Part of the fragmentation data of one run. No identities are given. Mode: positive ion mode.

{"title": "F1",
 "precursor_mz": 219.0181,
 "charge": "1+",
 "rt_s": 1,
 "peakList": [[98.9760,100],[116.9864,62],[134.9969,23],[177.0076,16],[177.0343,14]]}

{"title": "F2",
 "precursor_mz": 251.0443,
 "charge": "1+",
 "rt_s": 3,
 "peakList": [[56.9372,5],[65.0490,5],[72.8749,6],[98.9760,100],[110.0718,53],[116.9866,51],[134.9967,13],[143.0417,6],[158.9973,8],[166.0615,7],[177.0076,56],[178.1345,29],[191.0227,9],[195.0180,12],[223.1558,8]]}

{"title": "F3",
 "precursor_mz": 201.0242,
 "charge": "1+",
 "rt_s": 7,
 "peakList": [[130.9823,11],[144.9979,100],[158.9638,4],[168.9982,20],[187.0087,92]]}

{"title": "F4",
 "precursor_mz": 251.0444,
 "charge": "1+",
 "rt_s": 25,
 "peakList": [[98.9760,100],[110.0718,37],[116.9864,55],[130.8615,7],[134.9971,11],[158.9971,10],[166.0612,10],[177.0074,67],[178.1346,8],[188.0721,7],[195.0184,12],[223.1569,10]]}

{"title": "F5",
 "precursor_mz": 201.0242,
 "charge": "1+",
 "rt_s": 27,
 "peakList": [[130.9823,9],[144.9979,100],[168.9980,21],[187.0086,94]]}

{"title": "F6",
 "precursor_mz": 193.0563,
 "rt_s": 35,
 "peakList": [[101.0090,26],[119.0195,100],[132.9587,19],[133.0351,8],[137.0299,19],[150.9693,18],[161.0299,85],[175.0457,4],[179.0406,65]]}

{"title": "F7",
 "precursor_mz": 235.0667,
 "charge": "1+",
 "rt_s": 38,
 "peakList": [[101.0089,25],[119.0195,68],[137.0298,11],[143.0192,5],[161.0299,100],[179.0405,60],[203.0407,5],[221.0511,5]]}

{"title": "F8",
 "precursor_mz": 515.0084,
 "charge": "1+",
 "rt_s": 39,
 "peakList": [[104.9929,100],[186.9959,95],[268.9991,75]]}

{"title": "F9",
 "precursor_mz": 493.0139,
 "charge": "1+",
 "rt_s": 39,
 "peakList": [[104.9929,100],[186.9959,19],[247.0045,65],[268.9992,5],[329.0078,25]]}

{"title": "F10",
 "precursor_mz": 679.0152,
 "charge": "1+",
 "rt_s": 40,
 "peakList": [[104.9929,59],[186.9959,81],[268.9991,100],[351.0025,6],[433.0057,14]]}

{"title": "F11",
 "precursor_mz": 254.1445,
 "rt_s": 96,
 "peakList": [[167.1183,6],[194.1294,12],[195.1135,100],[237.1352,5]]}

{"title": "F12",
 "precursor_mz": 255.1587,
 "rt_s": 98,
 "peakList": [[168.1217,5],[195.1134,19],[195.1330,11],[196.1170,100],[238.1393,5]]}

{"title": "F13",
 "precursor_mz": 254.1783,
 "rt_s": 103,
 "peakList": [[167.1183,6],[194.1294,11],[195.1135,100],[237.1352,5]]}

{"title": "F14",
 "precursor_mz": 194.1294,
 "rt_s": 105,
 "peakList": [[58.0661,10],[98.9759,11],[116.9865,8],[119.0196,10],[120.0201,45],[132.9586,12],[133.9586,7],[135.0444,32],[138.0311,5],[139.0084,5],[145.9664,8],[149.0601,12],[150.9693,25],[151.9698,7],[162.0312,30],[166.1237,6],[180.0417,31],[194.1293,100]]}

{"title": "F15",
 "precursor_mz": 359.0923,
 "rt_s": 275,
 "peakList": [[70.0660,18],[98.9761,12],[115.0871,4],[116.9865,6],[285.0586,18],[299.0706,9],[303.0692,12],[313.1075,6],[317.0816,100],[327.0695,9],[335.0922,43],[345.0795,6],[359.0921,31]]}

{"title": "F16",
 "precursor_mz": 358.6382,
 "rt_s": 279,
 "peakList": [[70.0660,18],[84.0451,5],[98.9759,12],[101.0716,4],[285.0587,20],[298.1074,14],[299.0715,9],[303.0695,17],[312.1170,15],[313.1082,7],[317.0817,100],[321.1220,11],[327.0689,11],[327.1216,9],[335.0921,54],[336.1278,18],[345.0792,8],[350.1258,6]]}

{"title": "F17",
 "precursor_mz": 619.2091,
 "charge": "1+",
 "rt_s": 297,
 "peakList": [[70.0661,9],[244.1298,11],[317.0817,86],[335.0919,43],[341.1831,14],[359.0699,4],[359.0923,100],[377.1031,17]]}

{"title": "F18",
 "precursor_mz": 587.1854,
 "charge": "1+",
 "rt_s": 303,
 "peakList": [[70.0661,15],[285.0585,24],[299.0706,6],[303.0696,14],[317.0818,100],[327.0695,16],[335.0923,50],[345.0803,5],[359.0923,83],[377.1029,16],[413.7228,4],[428.8238,5],[527.1640,14]]}

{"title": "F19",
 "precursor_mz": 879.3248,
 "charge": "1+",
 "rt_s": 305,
 "peakList": [[299.0702,9],[317.0816,75],[335.0923,29],[359.0922,100],[377.1028,20],[559.1879,10]]}

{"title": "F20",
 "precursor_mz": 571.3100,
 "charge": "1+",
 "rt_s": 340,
 "peakList": [[70.0660,55],[72.0816,10],[133.0613,8],[197.1292,6],[213.0876,8],[215.1396,32],[230.1141,100],[243.1344,16],[329.1825,6]]}

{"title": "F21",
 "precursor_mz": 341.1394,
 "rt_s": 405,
 "peakList": [[70.0660,14],[72.0817,5],[86.0973,5],[98.9761,69],[116.9865,35],[134.9970,12],[285.1127,8],[309.1128,16],[327.1236,100]]}

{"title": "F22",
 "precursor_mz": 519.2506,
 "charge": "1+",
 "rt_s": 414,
 "peakList": [[70.0660,12],[84.0815,4],[98.9760,65],[116.9864,21],[134.9970,6],[285.1123,7],[309.1126,24],[327.1236,100],[345.1341,20]]}

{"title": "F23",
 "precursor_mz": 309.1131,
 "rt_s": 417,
 "peakList": [[70.0660,14],[86.0972,9],[98.9760,100],[116.9865,51],[134.9970,14],[285.1122,11],[303.1226,8]]}

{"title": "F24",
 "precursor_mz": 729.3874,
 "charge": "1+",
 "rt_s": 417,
 "peakList": [[98.9760,24],[116.9865,10],[285.1136,5],[309.1125,17],[327.1236,100],[345.1341,18],[519.2514,8]]}

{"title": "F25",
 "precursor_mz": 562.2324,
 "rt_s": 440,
 "peakList": [[56.0504,4],[70.0660,46],[104.0535,25],[185.0926,13],[203.1032,6],[229.1553,100],[316.1332,5],[360.1959,10]]}

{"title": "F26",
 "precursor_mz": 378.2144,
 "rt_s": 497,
 "peakList": [[56.0504,7],[70.0660,100],[71.0694,11],[72.0817,47],[74.0609,7],[86.0973,21],[104.0536,16],[120.0815,10],[133.0323,12],[150.0589,23],[183.1499,9],[211.1450,5],[212.1036,7],[229.1553,12],[230.1588,13],[231.1610,9],[278.1508,9],[296.1614,7]]}

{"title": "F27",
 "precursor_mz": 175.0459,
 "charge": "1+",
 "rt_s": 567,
 "peakList": [[101.0090,40],[119.0195,100],[132.9587,13],[137.0299,16],[150.9691,7],[161.0300,19]]}

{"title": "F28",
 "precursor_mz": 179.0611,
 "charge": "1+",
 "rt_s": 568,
 "peakList": [[101.0090,15],[104.9640,40],[115.0245,6],[119.0195,28],[122.9746,11],[132.9588,47],[133.0351,100],[137.0295,5],[146.9744,19],[150.9694,30],[151.0455,16],[164.9852,20],[179.0640,22]]}

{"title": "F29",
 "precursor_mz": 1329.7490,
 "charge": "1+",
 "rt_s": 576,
 "peakList": [[120.0816,10],[199.1085,35],[217.1343,25],[227.1033,57],[229.1188,16],[245.1287,17],[247.1290,4],[268.1666,4],[344.1824,100],[473.2781,12],[572.3473,9],[588.3044,57],[758.4100,46]]}

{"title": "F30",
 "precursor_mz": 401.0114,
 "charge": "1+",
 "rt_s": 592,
 "peakList": [[70.0660,16],[120.0815,5],[271.9867,4],[297.9477,5],[299.9627,6],[301.9788,4],[311.9633,13],[313.9792,12],[317.9739,100],[324.9947,15],[343.0056,39],[357.0213,30],[401.0113,31]]}

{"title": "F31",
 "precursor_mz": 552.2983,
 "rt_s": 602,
 "peakList": [[70.0660,98],[86.0971,33],[183.1497,36],[211.1446,44],[229.1552,100],[324.2288,15],[342.2396,6]]}

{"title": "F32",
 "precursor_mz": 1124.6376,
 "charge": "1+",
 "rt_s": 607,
 "peakList": [[98.0607,5],[120.0814,26],[195.1138,11],[217.1342,22],[245.1290,28],[342.1822,28],[344.1821,12],[358.2124,11],[427.2722,15],[454.2297,5],[455.2661,22],[472.2935,9],[486.2719,9],[555.3302,5],[583.3263,38],[781.4620,46],[926.5007,100],[1107.5427,9]]}

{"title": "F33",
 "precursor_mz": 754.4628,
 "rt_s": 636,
 "peakList": [[70.0660,100],[72.0816,4],[86.0972,15],[120.0811,4],[183.1499,16],[195.1502,5],[197.1292,10],[215.1397,23],[216.1436,4],[225.1713,5],[226.1190,10],[229.1556,17],[263.1400,5],[265.1664,5],[296.1977,5],[360.1924,19],[481.2932,10],[754.4652,34]]}

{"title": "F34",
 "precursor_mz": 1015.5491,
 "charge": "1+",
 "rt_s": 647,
 "peakList": [[86.0973,9],[120.0814,29],[183.1499,36],[184.1088,15],[211.1446,19],[212.1037,52],[217.0969,6],[342.2400,49],[350.1357,9],[388.7211,4],[394.2460,13],[422.2402,15],[435.2254,7],[463.2197,16],[473.3237,4],[553.3364,100],[674.3149,15],[1015.5463,23]]}

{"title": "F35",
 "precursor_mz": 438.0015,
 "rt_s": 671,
 "peakList": [[70.0660,24],[86.0972,5],[289.0100,96],[293.0050,9],[300.0024,5],[307.0204,11],[333.9899,100],[377.9805,5],[395.9911,5]]}

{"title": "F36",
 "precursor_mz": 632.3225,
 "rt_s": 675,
 "peakList": [[70.0660,100],[71.0694,4],[72.0817,8],[86.0972,5],[133.0613,6],[155.0819,9],[183.1498,9],[213.0880,7],[217.1341,5],[230.1142,54],[231.1180,6],[337.2242,11],[365.2195,8]]}

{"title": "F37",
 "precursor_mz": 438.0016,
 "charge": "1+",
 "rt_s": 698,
 "peakList": [[70.0660,19],[86.0972,4],[289.0098,100],[293.0051,6],[300.0022,7],[301.0103,5],[307.0203,15],[333.9897,65]]}

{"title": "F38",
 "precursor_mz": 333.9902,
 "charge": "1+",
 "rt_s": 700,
 "peakList": [[70.0660,15],[276.9322,4],[289.0097,100],[294.9428,12],[301.0108,5],[307.0206,17],[333.9895,47]]}

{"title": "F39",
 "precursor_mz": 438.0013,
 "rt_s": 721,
 "peakList": [[70.0660,31],[147.0770,9],[167.1548,5],[195.1497,5],[223.1449,14],[244.1297,16],[289.0099,100],[293.0053,6],[300.0020,9],[307.0204,15],[322.2131,7],[333.9899,83],[352.0014,5],[377.9792,4],[395.9907,5]]}

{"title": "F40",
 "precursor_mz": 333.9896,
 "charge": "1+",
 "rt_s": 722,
 "peakList": [[70.0660,11],[289.0099,100],[294.9428,8],[300.0020,10],[307.0210,17],[333.9900,29]]}

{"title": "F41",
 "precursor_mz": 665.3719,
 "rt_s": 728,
 "peakList": [[55.0552,6],[70.0660,100],[72.0817,44],[86.0972,18],[98.0607,5],[183.1498,7],[211.1449,6],[245.1135,11],[425.2103,8]]}

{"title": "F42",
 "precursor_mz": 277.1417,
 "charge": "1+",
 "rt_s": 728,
 "peakList": [[51.0574,1],[53.9223,1],[57.0707,1],[69.9147,1],[70.0660,1],[128.8833,1],[132.0811,3],[211.8602,1],[218.1284,1],[235.1698,11],[277.1418,100]]}

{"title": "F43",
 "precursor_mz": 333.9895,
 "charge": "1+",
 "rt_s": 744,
 "peakList": [[70.0660,6],[146.0606,5],[276.9319,6],[289.0100,100],[294.9428,8],[300.0021,7],[301.0097,5],[307.0208,15],[333.9899,38]]}

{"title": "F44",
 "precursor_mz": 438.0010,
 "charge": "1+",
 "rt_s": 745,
 "peakList": [[70.0660,7],[289.0100,100],[293.0045,6],[300.0020,9],[307.0201,14],[333.9899,77],[352.0002,4],[395.9908,7]]}

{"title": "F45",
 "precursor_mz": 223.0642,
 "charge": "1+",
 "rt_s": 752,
 "peakList": [[73.0476,7],[91.0581,5],[98.9760,21],[116.9865,12],[134.9969,5],[177.0076,7],[207.0323,13],[209.0122,16],[223.0643,100]]}

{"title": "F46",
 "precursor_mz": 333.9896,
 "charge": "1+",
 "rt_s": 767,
 "peakList": [[289.0099,100],[294.9427,4],[300.0015,12],[301.0093,5],[307.0204,10],[333.9896,41]]}

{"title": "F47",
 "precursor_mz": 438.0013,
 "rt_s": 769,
 "peakList": [[70.0660,8],[289.0098,100],[293.0042,4],[300.0015,9],[307.0198,16],[333.9898,75],[395.9893,9]]}

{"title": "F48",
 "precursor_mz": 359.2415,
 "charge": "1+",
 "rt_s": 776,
 "peakList": [[56.0400,4],[70.0662,11],[115.0868,7],[116.9325,5],[137.8721,5],[159.1843,6],[231.9990,5],[241.7326,5],[269.0816,5],[271.0534,5],[279.9294,5],[313.1011,11],[359.2411,100]]}

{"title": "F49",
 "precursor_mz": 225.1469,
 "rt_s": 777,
 "peakList": [[179.0610,14],[207.0558,100],[225.1482,36]]}

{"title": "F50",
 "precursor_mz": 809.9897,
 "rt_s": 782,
 "peakList": [[70.0660,100],[72.0816,16],[86.0973,20],[120.0813,14],[126.0554,4],[217.1342,14],[226.1197,5],[245.1289,9],[263.1396,4],[344.1808,7],[360.1922,4],[473.2760,12],[474.2805,8]]}

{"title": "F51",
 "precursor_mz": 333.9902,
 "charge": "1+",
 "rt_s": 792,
 "peakList": [[245.8929,5],[247.0181,5],[283.2252,4],[289.0098,100],[300.0018,7],[300.1665,6],[307.0203,19],[333.9904,50]]}

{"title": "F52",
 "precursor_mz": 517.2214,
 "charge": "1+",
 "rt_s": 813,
 "peakList": [[70.0660,8],[257.1039,8],[261.0776,13],[275.1152,9],[307.0830,10],[374.1621,100],[402.1568,8]]}

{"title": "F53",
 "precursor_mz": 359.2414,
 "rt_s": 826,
 "peakList": [[299.1623,100],[317.1733,18],[359.2412,89]]}

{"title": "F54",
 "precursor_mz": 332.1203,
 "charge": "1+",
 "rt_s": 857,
 "peakList": [[58.0661,35],[91.0550,100],[98.9760,42],[116.9865,25],[134.9967,17],[168.9098,4],[188.0475,14],[213.9978,6],[223.0644,6],[232.0091,24],[240.2692,76],[244.1105,26],[297.6849,5],[300.1659,42],[317.9926,9]]}

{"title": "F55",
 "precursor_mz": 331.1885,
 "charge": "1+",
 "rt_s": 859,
 "peakList": [[77.0286,4],[83.9150,3],[98.9760,79],[116.9864,40],[133.8197,4],[134.0592,4],[134.9970,21],[186.0760,4],[299.1626,69],[300.2543,4],[331.1890,100]]}

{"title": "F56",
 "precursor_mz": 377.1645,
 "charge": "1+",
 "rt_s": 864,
 "peakList": [[317.1420,10],[335.1537,100],[353.1640,20],[377.1631,5]]}

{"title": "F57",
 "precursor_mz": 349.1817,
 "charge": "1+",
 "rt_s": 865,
 "peakList": [[317.1421,11],[335.1537,100]]}

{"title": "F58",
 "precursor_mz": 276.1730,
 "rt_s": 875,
 "peakList": [[129.8788,4],[173.8457,4],[241.9241,4],[261.1493,94],[276.1725,100]]}

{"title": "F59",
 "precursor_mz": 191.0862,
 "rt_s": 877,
 "peakList": [[98.9761,75],[116.9865,46],[134.9970,17],[135.1172,3],[177.0076,4],[191.0861,100]]}

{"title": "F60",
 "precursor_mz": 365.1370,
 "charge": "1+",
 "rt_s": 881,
 "peakList": [[56.9495,2],[70.9908,2],[74.9391,2],[76.9601,2],[94.9808,2],[111.0302,2],[123.8840,2],[136.9223,3],[154.9327,10],[172.9432,17],[190.9532,2],[316.9901,2],[351.1521,8],[365.1367,100]]}

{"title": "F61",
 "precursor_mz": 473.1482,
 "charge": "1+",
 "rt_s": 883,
 "peakList": [[50.9854,1],[57.0640,2],[59.9924,2],[70.0659,2],[88.9227,2],[95.8954,2],[141.1818,2],[205.0245,3],[222.9467,2],[229.1548,3],[403.2033,4],[409.1757,14],[417.0850,12],[445.2133,3],[473.1481,100]]}

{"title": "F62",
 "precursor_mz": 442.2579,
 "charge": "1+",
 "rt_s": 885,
 "peakList": [[57.0344,8],[62.0610,56],[98.9849,22],[117.0552,100],[134.9739,5],[155.0106,75],[173.0214,6],[197.0215,46],[209.1907,7],[218.0452,5],[240.0644,10],[301.2215,5],[301.2372,36],[320.2534,5],[338.2975,5],[363.1942,35],[388.3619,5],[398.6512,5]]}

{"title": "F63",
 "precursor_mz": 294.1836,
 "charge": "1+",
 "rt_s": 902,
 "peakList": [[205.0865,4],[219.1025,4],[261.1492,100],[276.1727,89],[294.1832,41]]}

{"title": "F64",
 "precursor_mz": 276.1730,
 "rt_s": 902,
 "peakList": [[52.0819,4],[67.0139,5],[195.1705,5],[220.1052,8],[239.8173,5],[261.1491,60],[276.1725,100]]}

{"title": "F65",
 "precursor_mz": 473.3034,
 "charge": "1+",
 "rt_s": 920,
 "peakList": [[206.0463,89],[268.2642,100],[335.3041,28],[473.3036,60]]}

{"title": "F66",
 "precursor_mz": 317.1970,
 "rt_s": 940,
 "peakList": [[135.0294,2],[151.0245,10],[153.0038,3],[153.0402,11],[167.0195,20],[169.0352,26],[171.0145,6],[185.0302,29],[217.1082,6],[233.1027,5],[235.1186,60],[251.1134,10],[299.1861,16],[303.1811,3],[317.1970,100]]}

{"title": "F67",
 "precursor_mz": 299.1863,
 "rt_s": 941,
 "peakList": [[135.0295,6],[151.0245,23],[153.0401,39],[167.0195,36],[169.0351,66],[171.0143,5],[185.0301,75],[217.1078,7],[233.1027,6],[235.1185,100],[251.1133,19],[299.1857,11]]}

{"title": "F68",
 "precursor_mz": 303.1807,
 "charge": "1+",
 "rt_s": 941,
 "peakList": [[137.0088,9],[153.0038,42],[155.0194,19],[169.0353,6],[171.0144,100],[185.0302,7],[219.0873,10],[221.1029,23],[237.0979,66],[237.1334,5],[238.0989,4],[285.1703,7],[303.1813,78]]}

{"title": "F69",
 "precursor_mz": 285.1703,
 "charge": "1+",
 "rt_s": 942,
 "peakList": [[137.0089,8],[153.0038,33],[155.0194,19],[171.0144,100],[219.0870,7],[221.1028,12],[237.0978,41]]}

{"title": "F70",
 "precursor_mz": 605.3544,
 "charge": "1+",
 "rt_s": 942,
 "peakList": [[74.0131,6],[87.9661,5],[171.0143,13],[195.1889,7],[221.1039,6],[237.0979,24],[259.9480,6],[268.8368,6],[285.1707,7],[302.1086,6],[303.1810,100],[331.2477,7],[340.6861,6],[461.5208,7],[527.1417,6],[539.5236,6],[555.7676,7]]}

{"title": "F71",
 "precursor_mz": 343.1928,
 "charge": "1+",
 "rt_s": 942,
 "peakList": [[81.0707,17],[124.1416,3],[124.9878,3],[147.8906,3],[165.0843,3],[181.0160,47],[195.0320,7],[197.0108,6],[211.0267,17],[229.0890,6],[247.0994,14],[263.0934,4],[279.0898,4],[343.1936,100]]}

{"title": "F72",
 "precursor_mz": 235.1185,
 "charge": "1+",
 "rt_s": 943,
 "peakList": [[57.0708,21],[64.0385,8],[69.0793,7],[81.0709,8],[95.0864,11],[98.9760,19],[108.9908,8],[113.9143,10],[162.1036,9],[167.8013,9],[179.1068,41],[185.0296,11],[217.1959,14],[235.1194,100]]}

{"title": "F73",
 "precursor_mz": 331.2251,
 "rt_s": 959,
 "peakList": [[74.0162,4],[82.0771,5],[118.8915,5],[130.0233,5],[139.9554,4],[140.9152,5],[163.9529,5],[169.0353,9],[185.0301,9],[199.7622,4],[212.8173,4],[230.0556,5],[235.1194,39],[251.1140,6],[262.1093,5],[299.1861,9],[317.1964,55],[331.2252,100]]}

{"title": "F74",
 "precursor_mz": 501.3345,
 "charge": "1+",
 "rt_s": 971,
 "peakList": [[188.9238,4],[203.8107,5],[206.0463,67],[296.2953,100],[363.3355,26],[501.3335,47]]}

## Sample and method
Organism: Yokenella regensburgei
Mass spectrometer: Q Exactive
Preparation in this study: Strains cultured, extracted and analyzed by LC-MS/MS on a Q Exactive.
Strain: BAC068
Title: Tiny Earth JGI strains Batch 1
Keywords: Tiny Earth, JGI, Antibiotic Discovery
Repository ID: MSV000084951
